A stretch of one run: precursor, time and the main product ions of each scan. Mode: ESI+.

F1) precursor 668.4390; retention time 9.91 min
115.074 9
117.089 20
175.130 9
177.108 10
331.207 8
377.208 8
381.231 10
389.245 13
391.224 8
402.250 10
410.248 9
419.255 9
431.257 8
435.247 8
447.285 14
449.259 7
453.284 10
460.286 8
468.285 8
497.817 9
505.322 13
563.367 15
593.376 8
621.404 11
665.428 8
668.438 999

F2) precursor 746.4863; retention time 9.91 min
87.043 12
99.079 14
108.083 12
117.090 14
133.085 11
165.097 13
333.184 15
391.225 12
395.244 14
410.249 12
424.263 17
425.757 11
435.245 13
453.290 14
454.278 13
483.300 11
490.297 11
511.319 11
521.317 11
682.776 13
683.428 12
697.786 12
698.119 22
698.791 14
709.456 15
725.453 13
744.133 13
746.487 999

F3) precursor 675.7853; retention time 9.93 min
117.089 999
151.082 384
175.132 483
233.172 486
313.197 567
331.206 381
374.222 511
377.209 733
380.239 812
389.244 782
403.239 805
409.259 434
432.265 691
432.762 428
435.250 581
447.286 909
461.282 892
461.788 397
490.305 921
490.806 463
491.303 711
505.326 401
519.824 474
548.345 556
653.428 565
653.761 568
654.096 454
673.759 424

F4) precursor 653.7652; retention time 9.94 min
108.084 23
115.072 15
117.090 22
133.084 18
186.119 11
331.201 13
361.220 11
388.236 16
389.245 13
391.223 15
402.243 13
409.760 13
424.268 12
446.281 15
447.285 24
448.291 14
449.264 13
487.313 12
505.328 22
562.862 11
563.378 13
621.401 12
651.425 10
653.764 999

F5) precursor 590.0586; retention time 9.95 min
117.089 11
175.128 11
273.162 11
331.202 24
332.206 15
351.224 20
351.723 14
380.238 16
389.247 31
409.261 26
409.764 17
429.289 11
433.275 13
438.283 13
438.781 18
447.285 57
467.300 20
496.839 13
505.331 25
545.379 15
563.370 17
564.362 19
580.935 11
587.417 17
587.627 15
590.057 999

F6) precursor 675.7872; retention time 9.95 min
117.089 425
133.085 380
151.081 484
175.130 379
319.169 271
351.221 246
374.219 289
377.211 272
380.236 252
389.245 529
403.241 380
409.257 310
432.265 335
432.770 287
438.280 307
447.287 487
461.285 248
490.309 436
505.330 436
518.324 277
519.320 266
563.362 347
621.413 295
635.403 281
653.426 901
653.764 999
654.098 448
654.430 283

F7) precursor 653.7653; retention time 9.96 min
117.090 19
289.155 8
313.194 9
359.217 12
371.238 8
388.239 10
389.248 15
405.243 10
409.260 8
417.260 12
431.268 7
438.283 13
446.277 8
447.286 20
463.288 9
475.296 10
477.300 10
505.325 9
579.365 12
605.405 7
621.407 11
637.402 11
651.421 7
653.765 999

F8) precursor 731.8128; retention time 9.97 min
115.074 8
117.089 10
373.238 7
375.229 9
388.239 8
389.243 9
391.233 9
403.241 10
405.238 8
418.247 10
425.254 10
433.272 8
438.270 8
482.308 8
483.799 8
505.321 9
519.326 8
668.114 8
677.431 10
683.113 9
683.440 16
695.448 8
731.812 999

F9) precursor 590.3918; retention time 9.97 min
87.042 10
108.086 14
115.075 12
175.134 10
329.197 13
331.207 12
372.236 12
380.236 16
380.752 10
389.244 23
438.280 16
445.269 14
447.287 34
448.293 17
467.799 10
503.318 9
525.347 13
545.362 10
563.365 21
590.391 999

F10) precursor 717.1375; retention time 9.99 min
89.058 9
115.075 11
117.089 10
133.085 10
147.064 8
177.113 15
191.124 9
197.113 9
345.203 9
388.239 11
389.244 12
395.246 9
410.246 9
417.258 8
423.259 8
424.267 8
433.266 11
439.269 10
447.285 11
453.284 9
460.297 10
504.315 8
668.100 18
668.438 9
668.777 8
669.109 9
695.445 9
717.138 999

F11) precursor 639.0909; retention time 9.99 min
108.085 14
115.074 12
117.090 17
157.122 12
175.131 29
186.121 13
205.138 13
273.184 13
313.199 12
361.215 20
371.230 17
389.247 31
390.246 13
409.256 11
419.260 21
424.260 31
429.280 17
447.287 14
487.318 12
505.329 20
563.365 19
564.367 12
593.381 14
621.411 22
622.410 13
635.645 12
635.904 15
639.090 999

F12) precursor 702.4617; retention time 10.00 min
87.043 11
108.084 12
115.073 19
117.089 16
175.131 12
285.165 11
333.184 17
347.204 12
361.210 15
403.246 14
405.239 13
417.253 17
424.773 11
453.787 12
463.284 17
477.303 12
482.302 12
489.286 12
504.332 14
637.401 18
653.430 16
653.767 28
654.101 26
654.438 27
695.441 13
699.114 13
699.215 14
702.463 999

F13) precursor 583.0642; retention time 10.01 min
117.089 420
175.130 433
313.194 326
331.203 567
351.225 518
371.234 321
380.241 451
380.743 316
389.246 999
400.255 320
409.261 590
409.763 258
429.279 405
438.282 500
438.784 334
445.273 240
447.288 849
448.291 242
466.294 333
467.301 304
467.808 376
496.324 322
503.318 329
505.330 477
525.346 461
525.849 267
563.365 223
580.350 218

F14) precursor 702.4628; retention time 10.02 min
115.075 9
117.090 10
133.085 9
175.130 8
233.172 9
343.218 8
347.205 9
359.216 8
361.217 11
375.231 8
388.238 8
389.246 12
395.248 9
405.240 10
417.258 11
419.254 8
433.238 9
447.285 13
453.785 10
474.301 8
477.299 8
482.299 8
653.427 11
653.768 14
654.099 9
661.169 10
699.452 10
702.463 999

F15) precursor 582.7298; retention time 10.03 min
117.089 468
157.104 330
175.130 409
233.172 254
313.195 281
322.201 300
331.204 265
342.219 191
351.219 455
371.741 244
380.240 569
380.739 254
389.245 528
409.260 608
409.766 374
437.271 233
438.283 811
447.286 999
448.292 298
467.304 431
467.810 246
496.328 333
496.819 339
505.326 434
545.361 330
554.361 217
563.374 304
574.379 212

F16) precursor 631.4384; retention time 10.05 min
117.091 589
313.199 732
331.210 391
361.220 932
366.228 514
371.241 400
375.243 457
380.747 445
389.250 838
395.252 774
395.754 749
409.266 843
419.261 749
424.274 458
424.773 420
438.291 549
447.297 999
453.295 814
453.800 395
477.302 421
482.314 406
482.819 489
496.333 473
505.339 532
511.838 390
535.351 428
563.381 388
628.746 408

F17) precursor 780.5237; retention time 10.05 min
99.080 17
103.072 15
115.076 22
133.087 20
195.779 16
367.217 20
417.270 19
446.283 23
476.302 23
482.309 15
504.332 22
519.828 17
533.843 21
570.374 17
695.467 24
702.469 16
716.822 19
717.151 22
726.151 37
731.487 19
731.821 56
732.158 46
732.495 30
732.835 21
777.190 15
778.039 17
778.172 21
780.524 999

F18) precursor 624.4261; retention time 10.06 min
117.091 37
331.954 40
393.971 56
475.995 52
477.992 50
540.008 151
558.017 48
622.033 979
624.425 999

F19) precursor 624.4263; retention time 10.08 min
331.957 32
393.974 25
447.292 28
455.989 32
477.990 52
540.008 108
541.009 25
558.025 30
622.034 714
624.425 999

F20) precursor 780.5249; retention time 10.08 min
115.075 14
144.078 13
157.122 14
313.198 13
405.256 13
410.261 14
417.270 14
454.291 19
459.298 14
461.293 16
507.324 16
511.345 13
512.318 13
563.395 16
687.797 13
702.469 21
702.814 18
711.447 14
716.807 13
717.474 18
726.140 13
726.474 13
732.152 29
732.493 16
736.491 24
737.489 17
777.519 17
780.526 999

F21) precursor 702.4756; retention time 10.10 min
117.091 9
133.088 6
313.202 7
342.221 7
345.205 7
374.228 9
377.216 7
380.244 9
389.250 8
403.253 7
409.270 9
432.272 12
432.775 12
435.254 7
438.285 8
447.296 8
461.296 8
461.799 8
505.336 11
519.334 10
563.379 10
577.373 7
621.418 8
679.463 8
702.476 999

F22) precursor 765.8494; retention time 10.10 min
87.045 11
133.089 13
410.258 10
424.269 14
433.286 9
439.277 20
453.291 15
461.295 10
463.288 10
468.297 13
477.311 9
483.308 9
490.311 11
497.318 11
505.326 12
512.335 11
512.828 12
606.399 10
621.416 13
651.437 11
673.464 12
711.471 12
716.808 14
717.149 24
717.488 24
717.821 11
723.489 11
765.850 999

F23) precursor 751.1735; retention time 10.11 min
99.080 13
115.075 14
117.093 14
197.119 15
391.232 12
405.247 15
417.263 15
424.769 13
439.278 12
461.298 11
490.314 12
519.333 19
519.836 11
533.343 12
687.465 12
697.131 13
697.465 18
702.138 31
702.470 55
702.807 24
703.133 18
703.481 12
737.506 13
739.491 11
747.493 11
748.485 22
748.820 20
751.173 999

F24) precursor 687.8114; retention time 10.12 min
115.076 6
157.124 7
175.137 7
331.216 6
351.233 6
380.252 6
381.242 8
389.261 9
391.239 6
409.274 6
410.266 11
438.295 7
439.287 12
439.787 6
447.302 11
448.308 6
449.282 7
467.318 9
468.310 7
497.329 7
505.350 8
507.323 6
563.386 6
621.431 13
623.412 6
679.472 8
681.448 15
687.811 999

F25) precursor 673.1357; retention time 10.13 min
115.078 7
117.093 8
175.138 9
233.183 7
313.207 7
331.218 8
347.212 7
388.253 7
389.257 8
405.255 9
431.780 6
438.296 6
446.294 13
446.799 6
447.302 11
487.331 7
504.334 11
505.343 14
521.340 6
563.388 8
621.430 7
624.431 6
637.431 6
671.452 12
673.134 999

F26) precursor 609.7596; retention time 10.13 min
115.079 9
117.095 11
175.133 14
233.178 12
322.210 14
331.219 11
351.233 12
371.243 15
380.249 10
389.261 29
409.276 18
409.780 10
430.298 9
447.303 28
447.345 10
467.320 15
496.342 16
496.838 17
505.345 21
563.386 29
603.420 12
604.691 10
609.760 999

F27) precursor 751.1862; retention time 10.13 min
115.079 16
233.177 10
361.225 17
405.261 13
417.770 12
431.284 10
432.280 13
446.296 14
461.303 18
468.298 14
483.321 10
497.331 13
519.334 11
519.860 13
521.339 12
549.368 13
577.389 11
584.400 13
651.445 10
673.465 12
687.804 10
702.153 19
702.486 15
702.814 25
703.153 10
708.971 14
725.476 14
751.186 999

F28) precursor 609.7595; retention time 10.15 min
99.084 8
117.094 8
313.202 9
331.214 7
371.247 12
380.251 11
380.764 7
389.259 18
409.274 16
438.301 14
439.307 8
447.301 28
448.305 7
467.317 8
467.820 9
496.337 10
505.344 21
563.389 9
564.386 8
609.759 999

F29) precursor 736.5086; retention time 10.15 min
117.095 13
175.139 12
177.118 12
201.133 9
323.203 10
405.253 14
419.264 10
424.283 12
435.291 10
446.294 10
447.300 13
449.279 11
453.303 10
511.344 11
521.337 11
540.381 9
555.374 12
658.448 9
679.472 11
682.136 10
687.476 34
687.811 47
688.141 42
688.474 20
688.811 11
689.462 12
716.826 10
736.510 999

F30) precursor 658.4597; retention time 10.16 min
99.083 11
108.087 14
115.076 14
117.094 22
157.126 13
175.139 16
361.228 13
389.256 14
405.256 12
409.272 14
419.267 12
424.280 19
438.297 17
447.300 26
453.306 12
467.321 13
482.323 14
482.828 10
505.344 16
506.351 23
511.344 12
540.367 11
563.388 16
621.432 19
629.117 11
651.440 13
658.458 999

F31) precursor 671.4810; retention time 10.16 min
117.094 424
133.088 310
347.210 401
359.232 342
389.258 511
405.253 436
409.271 468
417.274 307
438.297 353
446.294 342
446.802 328
447.300 999
467.819 312
475.320 444
489.329 313
496.335 452
505.346 992
563.382 523
621.430 579
624.423 313
637.423 392
638.434 345

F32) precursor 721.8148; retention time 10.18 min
133.084 10
157.125 10
361.217 9
388.243 10
395.246 11
405.241 9
419.262 14
424.266 10
433.276 16
446.282 18
449.266 11
453.790 11
468.292 12
475.297 11
490.313 12
637.408 10
658.432 11
672.779 39
673.117 34
673.449 42
673.787 17
695.453 11
702.129 15
702.462 10
709.464 10
719.474 11
719.972 10
721.815 999

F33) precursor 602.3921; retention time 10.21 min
117.086 475
175.127 390
186.117 187
273.155 157
313.185 339
331.196 228
342.203 305
351.209 287
371.227 172
380.228 531
380.727 210
389.235 740
400.244 158
409.249 527
409.753 270
438.266 574
438.772 434
447.278 999
448.278 248
467.288 289
496.309 157
496.801 318
503.298 210
505.316 226
525.327 203
554.343 296
554.848 265
563.347 153

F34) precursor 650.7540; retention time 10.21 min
117.084 494
175.126 539
342.202 395
351.208 455
361.203 714
366.214 430
366.712 446
380.227 441
380.725 458
389.236 629
395.236 746
395.731 470
409.249 534
409.751 413
419.243 999
424.254 937
438.265 500
447.276 667
453.275 847
467.290 560
477.285 450
482.292 669
505.310 470
511.309 385
540.333 450
563.351 412
569.355 755
621.387 415

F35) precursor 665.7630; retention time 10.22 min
99.076 396
115.071 503
117.088 653
157.098 505
331.198 389
347.189 484
359.201 411
388.223 742
389.228 427
405.227 434
409.249 601
417.749 659
438.269 385
438.766 389
445.251 486
446.266 672
446.764 454
447.273 586
463.269 456
504.304 582
505.309 517
506.313 354
603.878 364
643.404 421
643.743 457
662.923 387
663.903 683
664.156 999

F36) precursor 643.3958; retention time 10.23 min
117.084 17
157.111 13
175.121 24
255.142 13
361.197 12
371.215 15
375.212 15
389.229 17
393.224 12
409.244 14
419.241 12
431.244 17
438.263 22
447.266 28
460.280 14
487.306 12
491.286 14
496.300 14
505.305 24
535.324 12
547.847 12
549.324 15
563.342 19
607.356 15
621.374 13
643.395 999

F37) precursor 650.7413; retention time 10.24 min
313.177 519
361.196 615
366.208 478
375.207 424
380.222 771
389.228 429
395.225 999
395.726 519
409.244 511
419.236 568
420.236 314
424.244 527
431.249 357
438.261 580
438.757 434
447.266 529
453.266 533
458.267 333
460.272 335
467.280 357
482.280 649
482.786 379
496.296 382
496.805 397
505.303 424
511.303 418
569.848 309
598.358 385

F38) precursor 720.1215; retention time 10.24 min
99.075 211
115.069 228
117.085 317
313.180 221
371.217 263
381.211 200
389.221 269
403.227 282
403.722 278
432.241 313
433.245 229
438.254 264
447.266 280
467.279 234
490.282 215
491.280 194
497.287 218
505.304 261
519.798 234
548.817 195
563.337 310
577.340 238
679.419 242
716.429 409
716.765 513
717.099 999
717.437 285

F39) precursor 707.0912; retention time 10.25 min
108.080 7
117.082 18
175.121 8
186.108 8
331.190 7
395.722 9
402.224 11
409.741 7
429.243 7
439.249 11
446.256 7
447.260 13
453.261 8
482.277 8
487.281 7
489.281 10
497.275 8
526.293 6
547.317 8
563.332 10
658.068 7
658.396 16
658.729 11
659.074 8
674.901 9
675.134 7
681.392 7
707.092 999

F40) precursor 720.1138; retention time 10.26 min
151.073 247
331.178 243
345.177 260
351.200 290
380.214 240
389.221 423
432.237 436
433.240 269
438.253 339
447.260 323
448.267 269
490.272 373
505.295 329
519.793 344
563.334 389
621.372 293
667.378 327
672.736 258
673.398 250
679.411 314
716.418 935
716.753 999
717.088 769
717.421 459

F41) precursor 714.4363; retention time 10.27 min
117.083 316
133.076 300
151.074 462
313.172 308
319.151 307
374.196 317
377.184 438
380.216 318
389.223 464
402.223 375
403.218 343
410.227 327
432.238 688
432.740 351
447.257 360
468.260 296
490.277 731
490.778 303
505.298 385
519.290 382
519.798 380
658.062 445
658.393 999
658.726 610
692.078 370
692.747 364
712.083 318
712.426 307

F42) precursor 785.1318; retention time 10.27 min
133.075 21
333.163 17
360.187 16
367.208 19
388.209 18
389.220 19
419.221 18
432.236 18
446.779 17
453.756 18
519.290 21
533.309 18
692.092 20
692.409 17
706.753 27
707.087 36
707.428 32
709.423 17
721.770 22
731.114 19
736.100 51
736.434 57
736.775 38
737.114 29
737.440 32
769.435 20
783.456 17
785.132 999

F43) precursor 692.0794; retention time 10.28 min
108.079 10
117.080 14
175.120 18
186.108 26
233.156 12
371.207 11
388.208 12
433.239 11
438.256 11
447.261 18
448.262 17
453.253 14
475.269 11
491.285 16
496.283 11
505.295 11
525.312 15
563.333 19
621.368 16
643.381 30
643.715 39
644.052 26
644.394 24
673.072 10
675.379 12
679.411 11
689.730 12
692.078 999

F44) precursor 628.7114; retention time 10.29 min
115.066 17
117.082 23
313.176 17
331.183 19
342.700 13
380.214 15
389.220 26
409.236 26
433.249 11
438.255 25
445.240 13
447.257 43
448.267 16
467.774 19
496.288 19
505.299 24
525.308 23
563.329 18
621.367 20
628.710 999

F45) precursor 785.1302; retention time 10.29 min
157.110 31
165.087 18
333.159 24
349.158 19
388.221 19
405.216 17
417.224 24
468.267 20
490.276 21
527.302 18
563.331 17
577.330 26
609.324 20
664.132 19
706.755 36
707.078 20
707.422 23
707.758 27
721.419 25
721.770 29
731.087 39
736.102 55
736.428 54
736.769 46
737.101 28
741.415 20
781.417 21
785.132 999

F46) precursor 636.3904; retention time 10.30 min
117.083 852
186.109 515
331.184 563
344.190 489
351.204 538
373.211 594
375.204 642
380.215 536
389.221 862
402.229 833
402.727 642
409.235 796
409.739 766
410.237 536
431.246 655
431.744 489
433.244 939
438.250 899
447.261 638
460.261 999
467.773 568
489.283 658
496.291 692
496.788 689
505.295 760
518.300 512
621.373 636
634.374 681

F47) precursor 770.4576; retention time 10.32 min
117.082 24
314.165 13
331.174 12
361.194 12
380.225 18
410.726 15
417.232 12
461.258 18
467.781 15
468.259 12
505.289 12
526.797 17
563.315 12
584.350 14
593.347 12
595.310 12
606.349 16
706.083 12
707.088 15
716.083 23
716.417 18
721.426 27
721.760 59
722.096 47
722.435 25
722.767 14
727.095 12
770.457 999

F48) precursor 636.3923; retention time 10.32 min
117.084 382
157.092 446
175.121 585
186.111 392
331.182 431
351.203 386
375.206 954
380.212 427
380.721 624
389.222 675
402.227 965
402.732 478
409.233 493
409.728 401
431.246 952
433.245 842
438.253 590
438.764 480
447.257 534
448.259 397
460.264 999
489.284 465
489.789 384
491.280 727
505.291 570
518.301 399
525.307 424
549.316 377

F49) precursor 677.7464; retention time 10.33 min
115.067 15
117.083 28
361.198 17
366.210 15
380.727 13
402.226 15
409.238 16
419.231 24
424.241 16
447.260 35
535.307 19
563.333 15
621.369 16
622.381 12
628.713 17
629.055 19
629.386 13
629.716 15
651.387 17
658.061 13
658.398 13
674.900 16
675.141 30
675.392 25
675.643 15
675.898 19
676.222 12
677.746 999

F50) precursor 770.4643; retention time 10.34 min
133.076 18
157.098 14
166.086 13
317.172 12
350.687 12
360.189 13
373.208 16
391.199 17
418.224 17
418.729 12
425.233 17
425.735 13
432.241 17
453.763 12
517.299 14
541.317 13
665.402 15
692.426 20
692.755 14
707.086 13
707.756 13
721.431 15
721.769 16
722.101 20
722.444 15
726.423 13
755.447 14
770.464 999

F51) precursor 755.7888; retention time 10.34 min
133.079 14
395.228 14
402.229 25
405.225 19
410.225 13
424.248 20
439.247 13
439.748 14
446.253 17
475.274 15
490.283 13
519.294 13
579.332 19
678.069 13
692.091 16
706.757 49
707.093 67
707.427 74
707.762 26
707.770 20
708.096 16
708.428 15
722.671 15
736.461 17
737.456 15
750.502 15
753.438 16
755.790 999

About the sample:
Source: Mus musculus
Acquired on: maXis
Material: feces
Time: day of treatment: d4
Method: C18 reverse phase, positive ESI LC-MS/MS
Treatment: GOS in drinking water
Treatment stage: Treatment
Repository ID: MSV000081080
